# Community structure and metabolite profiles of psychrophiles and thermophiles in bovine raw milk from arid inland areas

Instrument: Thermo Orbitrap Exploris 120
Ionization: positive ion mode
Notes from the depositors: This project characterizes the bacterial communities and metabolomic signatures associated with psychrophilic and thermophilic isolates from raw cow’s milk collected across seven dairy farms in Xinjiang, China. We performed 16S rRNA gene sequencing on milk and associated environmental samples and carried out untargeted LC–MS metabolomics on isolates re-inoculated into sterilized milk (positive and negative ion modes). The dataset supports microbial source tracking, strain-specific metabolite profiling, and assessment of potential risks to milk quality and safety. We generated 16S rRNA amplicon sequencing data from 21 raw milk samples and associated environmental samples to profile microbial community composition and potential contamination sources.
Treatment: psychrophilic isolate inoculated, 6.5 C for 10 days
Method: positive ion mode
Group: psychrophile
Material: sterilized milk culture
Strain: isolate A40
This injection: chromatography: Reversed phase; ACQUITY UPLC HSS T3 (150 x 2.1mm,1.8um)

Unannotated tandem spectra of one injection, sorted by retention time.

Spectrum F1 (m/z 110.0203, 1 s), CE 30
42.0340|26
68.9935|3
77.0013|2
77.9989|72
86.0066|4
87.0041|100
88.0043|8
110.0202|2

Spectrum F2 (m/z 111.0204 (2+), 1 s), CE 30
68.9935|3
77.9989|69
78.5003|6
78.9989|4
87.0041|100
87.5054|10
88.0043|24
88.5030|3
89.0021|6
89.5068|23
90.0082|3
90.5070|4
97.0097|3
98.5122|19
99.0135|3
99.5124|12
100.5101|3
113.9639|37
115.9642|3
131.9744|14
133.9748|3

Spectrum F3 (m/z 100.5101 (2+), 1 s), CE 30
53.7972|18
54.0826|19
56.9650|33
59.0605|100
70.0129|38
79.0183|96
79.0239|21
88.0237|23
90.5262|18

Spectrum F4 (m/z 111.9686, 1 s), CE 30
42.0340|23
70.9420|3
71.9404|2
78.9990|10
79.9967|4
88.0044|100
89.0021|47
90.0008|4
97.0097|21
98.0074|11
100.0121|5

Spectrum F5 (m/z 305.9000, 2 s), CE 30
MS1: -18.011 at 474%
56.6407|86
75.1564|78
79.1502|96
115.6840|89
161.0699|91
223.7015|100
253.8813|99

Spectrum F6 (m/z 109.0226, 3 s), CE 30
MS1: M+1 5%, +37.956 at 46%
42.0340|21
77.0013|5
77.9989|53
86.0066|9
87.0042|100
96.0095|2

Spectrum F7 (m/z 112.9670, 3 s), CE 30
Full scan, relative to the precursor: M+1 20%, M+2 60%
42.0340|19
70.9421|4
71.9405|7
72.9373|77
79.9967|11
80.9955|2
89.0021|100
90.0008|18
90.9479|13
91.0006|2
98.0074|26
99.0061|4
101.0110|6

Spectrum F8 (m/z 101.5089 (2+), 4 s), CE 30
49.4994|3
56.9649|21
58.5047|10
59.0606|4
61.0073|3
67.5101|17
70.0128|32
76.5153|3
79.0180|100
81.5207|5
88.0233|22
90.5261|13
99.5312|2

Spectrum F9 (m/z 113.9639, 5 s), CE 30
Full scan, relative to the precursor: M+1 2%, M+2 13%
42.0340|4
44.0496|2
71.9405|4
72.9373|100
90.0009|23
90.9479|24
91.0007|7
99.0063|5
100.0062|3
113.9639|42

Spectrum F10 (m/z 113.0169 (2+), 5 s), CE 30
70.9419|2
71.9405|5
72.9373|51
79.9968|9
89.0021|100
89.5030|15
90.0008|25
90.9479|12
91.0008|4
91.5049|8
92.5036|3
98.0075|27
98.5081|4
99.0060|6
100.5102|48
101.0112|8
101.5088|12
102.5089|2
109.5156|2
117.9599|12
118.9684|3
119.9575|3
131.9745|6
135.9705|10
140.9758|7

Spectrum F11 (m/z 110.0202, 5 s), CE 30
42.0340|30
68.9935|3
77.0013|2
77.9989|66
78.9990|5
86.0066|4
87.0041|100
88.0043|37
97.0097|5
110.0202|4

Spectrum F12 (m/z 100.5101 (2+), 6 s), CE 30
56.9651|29
59.0605|100
60.0450|22
70.0128|38
70.6641|15
79.0181|95
94.7781|20
102.0560|19
118.3265|18
123.2463|19

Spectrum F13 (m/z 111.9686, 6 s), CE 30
42.0340|22
78.9990|10
79.9967|5
88.0044|100
89.0021|48
90.0008|4
97.0097|21
98.0074|9
100.0130|3

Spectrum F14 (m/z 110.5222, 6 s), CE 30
42.0340|30
77.9989|54
78.9990|7
87.0042|100
88.0044|61
96.0095|2
97.0097|10

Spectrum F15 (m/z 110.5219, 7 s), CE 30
42.0340|33
68.9935|2
77.9989|56
78.9990|9
87.0041|100
88.0043|75
96.0095|2
97.0097|12

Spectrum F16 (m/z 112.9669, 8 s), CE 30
42.0340|16
71.9404|3
72.9373|19
79.9968|9
89.0021|100
90.0008|16
90.9479|5
91.0008|3
98.0074|25
99.0062|5
101.0113|4

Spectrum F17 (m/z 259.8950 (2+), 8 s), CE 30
67.5368|16
74.2887|17
84.2252|16
98.5718|18
103.2225|17
111.2014|19
191.8809|27
198.9897|16
207.8757|100
225.8866|59
226.8868|19
235.8716|60
253.8811|46
348.6038|17
399.3449|16
506.1149|19

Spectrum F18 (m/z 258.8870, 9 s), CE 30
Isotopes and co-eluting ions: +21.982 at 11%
155.9753|10
163.8857|17
173.8700|23
191.8801|33
207.8762|100
208.8777|9
225.8867|68
230.8915|14
235.8714|46
236.8741|9
253.8819|26

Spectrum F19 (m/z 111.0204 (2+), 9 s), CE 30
77.9989|29
78.5006|3
78.9990|12
79.4977|2
79.9967|3
87.0042|57
87.5055|5
88.0044|100
88.5029|7
89.0021|25
89.5069|8
90.5071|12
91.5048|3
97.0097|16
98.0074|4
98.5122|9
99.5124|45
100.0135|3
100.5101|12
111.0205|5
113.9639|16
115.9643|13
116.9720|3
117.9597|3
131.9745|7
133.9749|11
135.9703|3
138.9803|6

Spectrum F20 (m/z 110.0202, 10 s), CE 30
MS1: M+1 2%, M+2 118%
42.0340|30
77.9989|49
78.9990|6
86.0065|3
87.0041|100
88.0043|70
96.0094|2
97.0097|13
110.0203|2

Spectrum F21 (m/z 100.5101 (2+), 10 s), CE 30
49.3882|32
51.6336|34
57.7730|32
59.0606|100
71.9039|30
79.0180|50
88.0231|55
196.3317|37

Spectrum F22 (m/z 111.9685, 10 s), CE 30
42.0340|24
78.9990|11
79.9968|5
88.0044|100
89.0021|48
90.0008|4
97.0097|19
98.0074|10
100.0138|3

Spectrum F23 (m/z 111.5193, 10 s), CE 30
42.0340|22
78.9991|11
79.9968|4
87.0043|3
88.0044|100
89.0021|38
97.0097|21
98.0074|7
100.0136|3

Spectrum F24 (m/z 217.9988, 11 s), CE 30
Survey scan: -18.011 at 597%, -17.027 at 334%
61.7965|95
66.3281|100
111.7467|86

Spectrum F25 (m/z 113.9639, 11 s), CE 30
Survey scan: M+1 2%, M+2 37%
42.0340|9
44.0497|4
71.9404|5
72.9373|100
80.9955|3
90.0009|51
90.9478|40
91.0007|19
99.0062|17
100.0059|5
108.9583|4
113.9639|45

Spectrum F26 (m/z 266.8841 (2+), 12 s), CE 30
97.8331|18
112.1636|17
113.9641|31
174.0351|19
186.0121|18
208.8848|18
216.8818|40
224.8782|100
225.3817|23
225.8864|52
228.8914|22
229.8722|23
230.3753|62
233.8841|41
237.3955|24
238.8760|59
239.3797|52
244.8873|25
248.3822|22
507.5900|18

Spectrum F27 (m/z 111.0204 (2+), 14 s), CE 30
77.9988|27
78.5002|2
78.9990|11
79.4976|2
79.9967|3
87.0042|57
87.5054|5
88.0043|100
88.5041|6
89.0020|25
89.5069|7
90.5070|11
91.5048|3
97.0097|18
98.0072|5
98.5122|9
99.5124|45
100.0134|3
100.5100|11
111.0204|4
113.9638|15
115.9642|12
116.9721|3
117.9596|3
131.9744|6
133.9748|12
135.9700|3
138.9803|7

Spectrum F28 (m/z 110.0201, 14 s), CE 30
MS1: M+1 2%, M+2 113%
42.0340|29
77.9989|49
78.9991|7
86.0066|3
87.0042|100
88.0043|71
96.0094|2
97.0097|13

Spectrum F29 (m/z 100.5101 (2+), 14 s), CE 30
50.3993|19
59.0605|100
59.8510|20
70.0128|27
78.6279|18
79.0180|34
88.0045|35
89.0020|31
115.8052|19
118.0962|16
122.1414|18
136.8938|18
137.3621|16

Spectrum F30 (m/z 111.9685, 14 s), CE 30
42.0340|22
78.9990|10
79.9967|4
88.0043|100
89.0020|49
90.0007|4
97.0097|22
98.0073|10
100.0133|3

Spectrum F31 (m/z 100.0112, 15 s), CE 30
59.0606|100
88.0046|97

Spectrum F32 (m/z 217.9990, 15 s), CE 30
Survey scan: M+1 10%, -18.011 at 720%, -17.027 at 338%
49.2050|74
59.2768|88
73.2398|94
145.8608|81
194.9425|100

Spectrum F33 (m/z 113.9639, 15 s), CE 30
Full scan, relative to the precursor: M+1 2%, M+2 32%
42.0340|8
44.0496|3
71.9404|4
72.9373|100
80.9956|2
90.0009|47
90.9479|44
91.0007|17
99.0062|15
100.0060|7
108.9585|4
113.9639|48

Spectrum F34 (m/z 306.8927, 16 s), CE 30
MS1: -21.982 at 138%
134.0958|10
193.8808|12
237.8721|25
255.8812|100
256.8823|10

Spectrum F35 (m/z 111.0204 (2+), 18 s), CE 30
77.9988|28
78.5005|3
78.9990|10
79.9967|2
87.0042|59
87.5055|6
88.0043|100
88.5030|6
89.0020|25
89.5069|8
90.5070|9
91.5047|2
97.0097|19
98.0073|5
98.5121|10
99.5124|42
100.0128|3
100.5100|12
111.0204|4
113.9638|16
115.9642|12
116.9721|3
117.9597|3
131.9745|7
133.9748|10
135.9701|3
138.9803|6

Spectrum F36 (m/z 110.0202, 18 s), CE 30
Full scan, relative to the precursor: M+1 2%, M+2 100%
42.0340|27
77.9989|45
78.9990|6
86.0066|3
87.0041|100
88.0043|66
96.0095|2
97.0097|13

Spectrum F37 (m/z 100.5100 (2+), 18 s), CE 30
59.0606|100
79.0180|78
81.1356|29
88.0046|95
89.0023|72
172.5235|28
187.1932|40

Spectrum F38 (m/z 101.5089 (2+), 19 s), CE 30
56.9649|21
58.5046|8
59.0604|4
60.0445|2
61.0076|3
67.5101|21
70.0127|35
76.5152|5
79.0180|100
79.5196|2
81.5207|2
85.0285|2
88.0232|25
90.5260|10
99.5311|3

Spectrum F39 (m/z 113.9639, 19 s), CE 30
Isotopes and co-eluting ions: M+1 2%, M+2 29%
42.0339|5
44.0496|2
71.9404|4
72.9373|100
80.9954|2
90.0009|32
90.9478|44
91.0006|11
99.0062|13
100.0061|4
108.9584|5
113.9639|47

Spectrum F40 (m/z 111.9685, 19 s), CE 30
42.0340|20
78.9990|9
79.9967|4
88.0044|100
89.0021|49
90.0008|5
97.0097|24
98.0074|11
100.0140|3

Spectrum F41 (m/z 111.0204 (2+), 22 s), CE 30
77.9988|25
78.5005|2
78.9990|8
79.9967|2
87.0042|58
87.5055|6
88.0043|100
88.5042|6
89.0020|25
89.5069|7
90.5070|8
91.5048|2
97.0097|20
98.0074|5
98.5121|8
99.5124|40
100.0136|3
100.5100|11
111.0204|3
113.9639|15
115.9642|12
116.9720|3
117.9596|3
131.9744|7
133.9748|9
135.9703|2
138.9803|6

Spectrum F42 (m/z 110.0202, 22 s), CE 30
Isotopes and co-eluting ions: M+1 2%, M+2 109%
42.0340|25
77.9989|42
78.9990|5
86.0065|4
87.0042|100
88.0043|58
96.0095|3
97.0097|13

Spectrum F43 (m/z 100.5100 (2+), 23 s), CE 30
59.0606|56
70.0129|25
78.5376|16
79.0179|45
88.0043|100
88.5030|17
89.0022|45
95.1256|18
97.0103|30
181.7385|19

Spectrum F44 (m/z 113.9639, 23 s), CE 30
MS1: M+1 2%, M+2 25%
42.0340|4
44.0496|3
71.9404|3
72.9373|100
90.0009|26
90.9479|46
91.0007|8
99.0062|8
100.0061|3
108.9585|5
113.9639|43

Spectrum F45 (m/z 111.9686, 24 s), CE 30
42.0340|19
78.9990|8
79.9966|3
88.0043|100
89.0020|49
90.0007|4
97.0097|25
98.0073|13
100.0136|2

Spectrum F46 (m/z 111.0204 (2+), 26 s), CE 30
77.9988|28
78.5005|3
78.9990|8
79.9967|2
87.0042|67
87.5055|7
88.0043|100
88.5040|7
89.0020|25
89.5069|8
90.5070|8
97.0097|22
98.0074|6
98.5121|9
99.5124|39
100.0136|3
100.5100|11
111.0204|3
113.9639|16
115.9642|12
116.9721|3
117.9598|3
131.9744|9
133.9749|9
135.9703|2
138.9803|6

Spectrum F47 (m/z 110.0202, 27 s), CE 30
42.0340|23
77.9989|39
78.9990|4
86.0065|4
87.0041|100
88.0043|51
96.0095|3
97.0097|12

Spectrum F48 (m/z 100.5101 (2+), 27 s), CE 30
52.8144|13
55.0543|20
56.9649|18
59.0606|61
70.0129|18
79.0180|87
88.0044|100
88.0230|17
89.0021|93
90.5064|17
97.0099|42
98.0073|31
100.5101|16
133.9739|13

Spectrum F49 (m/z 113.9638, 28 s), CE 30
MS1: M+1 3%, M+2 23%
42.0340|4
44.0497|3
55.9346|2
71.9404|3
72.9373|100
90.0008|20
90.9479|48
91.0008|8
99.0061|7
100.0064|3
108.9585|6
113.9639|45

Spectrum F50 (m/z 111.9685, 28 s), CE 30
42.0340|19
78.9991|8
79.9967|3
88.0044|100
89.0021|47
90.0008|3
97.0097|26
98.0074|13
100.0135|2

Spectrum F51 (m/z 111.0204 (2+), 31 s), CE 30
77.9988|34
78.5003|3
78.9990|7
79.4978|2
87.0042|77
87.5055|7
88.0043|100
88.5030|7
89.0020|24
89.5069|10
90.5070|7
97.0097|20
98.0074|5
98.5121|11
99.5124|41
100.0136|3
100.5100|11
111.0203|4
113.9638|19
115.9643|11
116.9722|3
117.9596|3
131.9744|11
133.9748|9
135.9702|2
138.9803|6
